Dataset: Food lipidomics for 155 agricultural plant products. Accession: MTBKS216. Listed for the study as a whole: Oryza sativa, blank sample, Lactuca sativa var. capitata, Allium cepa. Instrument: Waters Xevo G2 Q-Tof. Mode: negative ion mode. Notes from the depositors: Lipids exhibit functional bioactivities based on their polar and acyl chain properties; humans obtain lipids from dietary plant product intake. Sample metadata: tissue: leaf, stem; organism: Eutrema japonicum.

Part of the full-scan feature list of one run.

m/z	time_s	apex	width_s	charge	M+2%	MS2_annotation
195.808	168	9.8e2	1	-	-
176.842	172	1.1e3	9	-	-
219.846	172	8.7e2	5	-	-
197.807	172	9.1e2	5	-	-
158.976	173	1.1e3	7	-	-
219.844	174	9.2e2	3	-	-
856.538	174	1.5e3	3	-	-
255.232	174	2.5e3	3	-	-
221.842	174	8.6e2	4	-	-
256.234	174	8.4e2	2	-	-
355.155	174	7.3e2	3	-	-
857.539	176	8.2e2	4	-	-
835.521	177	7.8e2	4	-	-
826.469	178	8.4e2	2	-	-
158.975	179	9.1e2	11	-	-
281.251	179	1.1e3	3	-	-
178.840	179	1.1e3	2	-	-
219.847	179	9.7e2	7	-	-
176.844	181	9.9e2	6	-	-
219.844	185	7.6e2	4	-	-
180.840	186	7.6e2	3	-	-
1115.604	186	7.3e2	3	-	-
176.841	186	7.1e2	2	-	-
734.476	189	6.8e3	4	1	13	C41H70NO8P [M-H]-
176.844	191	1.0e3	5	-	-
822.531	191	7.6e2	4	1	-
619.420	191	2.7e3	3	1	15
197.807	191	7.5e2	3	-	-
837.482	193	3.4e4	3	1	19
853.486	194	1.4e4	4	1	18
834.552	194	9.2e2	5	-	-
763.452	195	1.1e3	5	-	-
953.547	197	1.3e4	4	1	20
607.420	197	8.0e3	5	1	-
970.537	197	2.6e3	4	1	10
943.519	197	1.9e3	4	-	-
1067.522	197	1.1e3	4	-	-
945.516	197	1.0e3	4	-	-
1005.504	197	8.6e2	3	1	-
100.933	197	1.8e3	24	-	-
813.478	198	1.7e3	4	-	-
803.473	198	1.2e3	6	-	-
736.493	199	4.2e3	5	1	24
829.485	199	2.8e3	4	-	-
813.486	199	2.1e3	4	1	15
604.461	199	1.8e3	4	1	14
765.470	200	1.2e4	4	1	14	PG 36:6, C42H71O10P [M-H]-
283.265	201	1.9e3	4	-	-
662.477	201	4.1e3	4	1	9
794.499	201	1.4e3	4	-	-
197.805	201	7.3e2	6	-	-
777.484	202	1.0e3	4	-	-
794.474	202	7.3e2	6	-	-
839.499	203	7.6e3	4	1	24
801.481	203	1.0e3	4	1	-
176.844	203	8.9e2	6	-	-
158.976	203	8.2e2	17	-	-
158.974	203	1.0e3	9	-	-
621.437	204	2.0e4	4	1	11
855.504	204	6.6e3	4	1	18	PI 36:5, C45H77O13P [M-H]-
611.410	204	3.7e3	5	1	28
817.487	204	2.9e3	5	1	-
741.472	206	3.6e3	4	1	17
955.563	207	2.9e3	3	1	-
618.480	207	9.0e2	4	1	-
866.519	207	1.1e3	3	-	-
805.487	207	8.6e2	3	-	-
843.496	208	8.9e2	2	1	-
1411.913	209	5.4e3	3	1	34
805.378	209	2.2e3	6	1	23
729.470	209	1.2e3	3	-	-
804.411	209	9.1e2	6	-	-
738.513	209	8.7e2	4	-	-
705.449	210	8.3e4	5	1	13	*OCC(COP(=O)(O)OC)O* with * = 2 chains, 36:6 in total, C40H67O8P [M-H]-
767.490	210	1.6e3	3	1	-
791.495	211	1.7e5	6	1	-
981.580	211	8.4e4	5	1	18
815.497	211	4.5e4	6	1	18
794.503	211	5.1e3	7	-	-
1451.946	211	5.0e3	7	1	-
936.579	211	4.4e3	5	-	-
805.507	211	3.8e3	6	-	-
781.470	211	1.8e3	7	1	-
905.474	211	1.5e3	6	-	-
996.598	211	1.0e3	5	-	-
158.975	211	9.1e2	12	-	-
831.503	213	7.6e4	8	1	13	PI 34:3, C43H77O13P [M-H]-
841.515	213	5.9e3	6	-	-
822.529	215	9.3e4	7	1	15	PC 36:6, C44H76NO8P [M+HCOO]-
857.520	215	7.6e3	6	-	-
681.449	215	2.2e3	9	-	-
1521.997	217	1.0e3	9	-	-
756.488	217	9.5e2	9	-	-
743.487	219	9.2e4	7	-	-
735.480	219	3.1e4	7	-	-
745.493	219	1.3e4	7	-	-
1487.978	219	1.1e4	7	1	49
844.419	219	1.6e3	5	-	-
707.466	220	2.7e4	7	1	11	*OCC(COP(=O)(O)OC)O* with * = 2 chains, 36:5 in total, C40H69O8P [M-H]-
817.516	220	8.2e3	5	1	-
793.514	222	3.1e3	7	-	-
833.520	224	2.6e4	5	1	14	PI 34:2, C43H79O13P [M-H]-
691.434	224	7.7e3	20	1	-	PA 36:6, C39H65O8P [M-H]-
798.528	224	4.4e3	8	-	-
719.492	224	1.9e3	8	-	-
711.477	224	1.6e3	8	-	-
158.974	225	7.6e2	4	-	-
819.526	226	1.5e5	10	1	17
773.518	226	4.1e3	9	-	-
837.521	226	3.2e3	6	-	-
1600.072	226	1.7e3	10	-	-
838.535	226	9.1e2	10	-	-
824.543	228	2.5e4	8	1	16	PC 36:5, C44H78NO8P [M+HCOO]-
745.501	228	1.7e4	8	1	8	PG 34:2, C40H75O10P [M-H]-
1458.991	228	6.1e3	7	1	17
277.217	228	1.2e3	7	-	-
786.528	228	7.2e2	11	1	-
683.464	230	6.9e4	8	1	10	*OCC(COP(=O)(O)OC)O* with * = 2 chains, 34:3 in total, C38H69O8P [M-H]-
736.492	230	2.2e4	8	1	12	PE 36:5, C41H72NO8P [M-H]-
859.537	230	3.0e3	13	1	-
1430.966	230	1.5e3	8	-	-
709.479	232	6.0e4	7	1	12	C40H70O8P-
959.592	232	1.4e4	5	1	-
1419.953	232	1.5e3	5	1	64
1401.916	232	1.1e3	5	-	-
914.590	232	1.0e3	9	-	-
1598.057	232	1.0e3	6	-	-
695.457	232	8.7e2	10	-	-
835.536	234	2.6e3	12	-	-
851.563	234	1.5e3	6	-	-
724.495	234	9.2e2	6	-	-
985.609	235	1.7e4	6	1	-
762.504	235	3.2e3	9	-	-
771.519	235	1.6e3	17	1	-
659.465	235	1.1e3	10	1	-
800.543	237	7.4e4	8	1	14	PC 34:3, C42H78NO8P [M+HCOO]-
1556.074	237	1.3e3	6	-	-
814.556	237	1.2e3	4	-	-
772.517	237	1.1e3	12	-	-
721.500	238	1.4e4	10	1	-	PG 32:0, C38H75O10P [M-H]-
415.322	238	5.6e3	7	-	-
712.491	240	7.9e4	7	1	-	PE 34:3, C39H72NO8P [M-H]-
826.559	240	4.6e4	10	1	15
1494.055	240	2.3e3	7	-	-
747.516	242	1.5e4	7	1	14	PG 34:1, C40H77O10P [M-H]-
685.481	242	1.1e4	7	1	7	*OCC(COP(=O)(O)OC)O* with * = 2 chains, 34:2 in total, C38H71O8P [M-H]-
741.517	242	2.1e3	9	-	-
1451.997	242	1.7e3	5	1	-
738.506	244	7.6e4	7	1	-	PE 36:4, C41H74NO8P [M-H]-
1478.023	244	2.2e3	10	1	-
766.541	244	1.0e3	8	-	-
776.545	245	9.2e2	9	-	-
688.490	246	1.6e3	5	1	-
693.448	247	3.2e3	25	1	-
670.449	247	2.1e3	9	-	-
764.518	249	1.1e3	4	-	-
711.497	250	7.3e3	12	-	-	C40H72O8P-
726.507	250	1.2e3	5	1	-
694.451	250	1.1e3	23	-	-
987.625	250	9.1e2	7	-	-
787.515	250	8.1e2	3	-	-
758.562	250	1.9e3	6	1	-
176.844	250	1.4e3	34	-	-
920.624	251	1.7e3	7	1	-
661.486	251	1.1e3	7	1	-
714.506	252	2.3e4	6	1	11	PE 34:2, C39H74NO8P [M-H]-
802.558	252	1.1e4	8	1	16
840.558	252	2.7e3	5	1	-
1494.067	252	8.6e2	6	-	-
823.557	253	1.2e4	5	1	16
841.551	253	1.5e3	8	-	-
814.551	253	1.5e3	11	-	-
737.507	253	1.1e3	8	-	-
1493.039	253	9.4e2	10	-	-
740.524	257	1.7e4	6	1	9	PE 36:3, C41H76NO8P [M-H]-
828.575	257	9.8e3	15	-	-
687.496	257	2.1e3	8	1	-
746.565	258	6.2e3	7	1	-
812.545	258	5.2e3	10	-	-
749.532	258	1.9e3	8	-	-
180.839	258	7.2e2	31	-	-
746.573	260	8.1e3	6	1	-
772.586	261	3.3e4	6	1	14
1546.170	261	1.1e4	7	1	40
1520.158	261	4.0e3	5	1	-
872.513	261	3.4e3	6	1	22
870.544	261	1.1e3	7	-	-
1443.042	261	1.0e3	6	-	-
1515.118	261	9.9e2	5	-	-
1469.055	261	8.1e2	7	1	62
713.510	261	1.4e3	16	-	-
443.353	263	6.9e3	6	1	-
829.580	264	4.7e3	15	-	-
766.533	264	2.8e3	6	-	-
767.544	265	2.4e3	4	1	-
854.586	265	1.6e3	6	-	-
672.466	266	7.6e2	5	-	-
716.521	267	1.2e3	6	1	-
804.576	268	1.7e3	6	1	-
941.481	268	9.9e2	5	-	-
